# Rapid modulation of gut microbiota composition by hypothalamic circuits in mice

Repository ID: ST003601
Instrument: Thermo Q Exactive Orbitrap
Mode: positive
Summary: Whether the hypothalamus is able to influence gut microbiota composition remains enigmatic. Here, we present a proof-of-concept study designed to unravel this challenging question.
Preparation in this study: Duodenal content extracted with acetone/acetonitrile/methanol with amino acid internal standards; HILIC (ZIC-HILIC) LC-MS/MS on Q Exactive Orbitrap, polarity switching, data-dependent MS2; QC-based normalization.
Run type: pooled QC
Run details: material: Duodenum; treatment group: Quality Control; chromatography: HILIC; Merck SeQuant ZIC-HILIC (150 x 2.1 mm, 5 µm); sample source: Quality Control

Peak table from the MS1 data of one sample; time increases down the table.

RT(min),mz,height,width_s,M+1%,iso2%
5.24,174.1488,6.5e4,20,-,-
5.24,284.2944,6.2e4,16,-,-
5.24,109.0715,5.5e4,59,-,-
5.24,107.0603,5.2e4,130,-,-
5.24,144.1014,4.5e4,33,-,-
5.29,384.3115,4.7e5,13,-,-
5.29,196.1695,4.0e5,16,11,-
5.29,434.2031,1.6e5,23,-,-
5.29,239.1175,1.5e5,16,-,-
5.29,69.0692,1.2e5,13,-,-
5.29,175.0712,1.1e5,23,-,-
5.29,69.0680,9.3e4,13,-,-
5.29,519.1130,8.5e4,16,-,-
5.29,83.0661,8.0e4,33,-,-
5.29,209.1382,4.8e4,49,-,-
5.35,358.2947,1.6e6,10,-,-
5.35,470.3471,1.5e6,10,-,-
5.35,392.2790,1.0e6,13,29,-
5.35,124.1120,9.3e5,16,8,-
5.35,130.1086,1.2e5,94,-,-
5.35,149.1073,9.4e4,33,-,-
5.35,390.2640,9.0e4,13,-,-
5.35,441.3396,7.8e4,36,-,-
5.35,75.0998,6.2e4,281,-,-
5.35,139.0865,4.1e4,78,-,-
5.35,237.1595,3.8e4,16,-,-
5.40,356.2791,1.8e6,13,-,-
5.40,180.1017,1.4e6,13,12,-
5.40,366.2634,1.3e6,13,21,-
5.40,200.1643,9.3e5,26,11,-
5.40,444.3316,9.0e5,13,-,-
5.40,120.0807,2.2e5,19,-,-
5.40,390.3212,2.1e5,16,-,-
5.40,354.2635,1.9e5,13,-,-
5.40,156.0588,1.9e5,16,-,-
5.40,663.3339,1.6e5,39,52,-
5.40,266.1743,9.6e4,20,-,-
5.40,142.1227,5.9e4,45,-,-
5.40,281.1064,5.5e4,13,-,-
5.40,264.1262,5.2e4,13,-,-
5.40,453.3434,4.9e4,13,-,-
5.40,210.1488,4.2e4,26,-,-
5.40,218.1288,4.1e4,16,-,-
5.45,382.2583,1.0e6,16,-,-
5.45,438.3209,9.3e5,13,25,-
5.45,206.0844,5.5e5,39,9,-
5.45,170.1174,5.4e5,42,-,-
5.45,240.1954,3.5e5,13,-,-
5.45,224.1278,2.8e5,13,-,-
5.45,357.2128,1.2e5,29,-,-
5.45,358.2700,1.0e5,13,-,-
5.45,150.0581,9.4e4,46,-,-
5.45,163.1228,9.2e4,29,-,-
5.45,345.1300,9.2e4,13,-,-
5.45,178.1226,7.9e4,19,-,-
5.45,128.1432,7.5e4,16,-,-
5.45,470.2599,7.4e4,16,-,-
5.45,278.1419,6.7e4,13,-,-
5.45,343.1971,5.7e4,23,-,-
5.45,866.6262,5.4e4,13,-,-
5.45,202.1800,4.8e4,23,-,-
5.45,148.0485,4.5e4,19,-,-
5.45,149.0422,4.4e4,23,-,-
5.45,126.0549,4.2e4,26,-,-
5.51,414.2844,9.5e5,13,-,-
5.51,340.2477,6.1e5,13,20,-
5.51,330.2633,4.0e5,16,-,-
5.51,416.3003,3.9e5,13,-,-
5.51,328.2477,3.5e5,16,-,-
5.51,204.1130,2.3e5,19,-,-
5.51,436.3052,1.5e5,13,-,-
5.51,235.1438,1.2e5,13,-,-
5.51,159.1238,1.0e5,23,-,-
5.51,570.3238,1.0e5,16,-,-
5.51,230.1176,6.6e4,19,-,-
5.51,181.1333,5.4e4,42,-,-
5.51,100.0392,5.3e4,114,-,-
5.51,95.0635,4.8e4,29,-,-
5.51,371.2282,4.7e4,13,-,-
5.51,216.1956,4.4e4,19,-,-
5.51,111.0917,4.1e4,36,-,-
5.51,458.3623,3.8e4,16,-,-
5.56,245.1856,1.0e6,16,15,-
5.56,162.1024,6.6e5,16,11,-
5.56,412.3053,6.3e5,13,24,-
5.56,79.0291,4.1e5,65,-,-
5.56,114.0913,3.4e5,45,-,-
5.56,398.2897,2.9e5,13,24,-
5.56,440.3368,2.8e5,29,-,-
5.56,154.1225,2.8e5,13,-,-
5.56,83.0803,2.5e5,45,-,-
5.56,299.2324,2.0e5,16,-,-
5.56,358.2583,1.3e5,10,-,-
5.56,442.3522,1.2e5,23,-,-
5.56,137.1072,1.2e5,32,-,-
5.56,402.2119,1.1e5,13,-,-
5.56,135.0916,6.9e4,13,-,-
5.56,142.0862,6.8e4,13,-,-
5.56,326.2320,4.9e4,13,-,-
5.62,87.0440,3.8e5,10,-,-
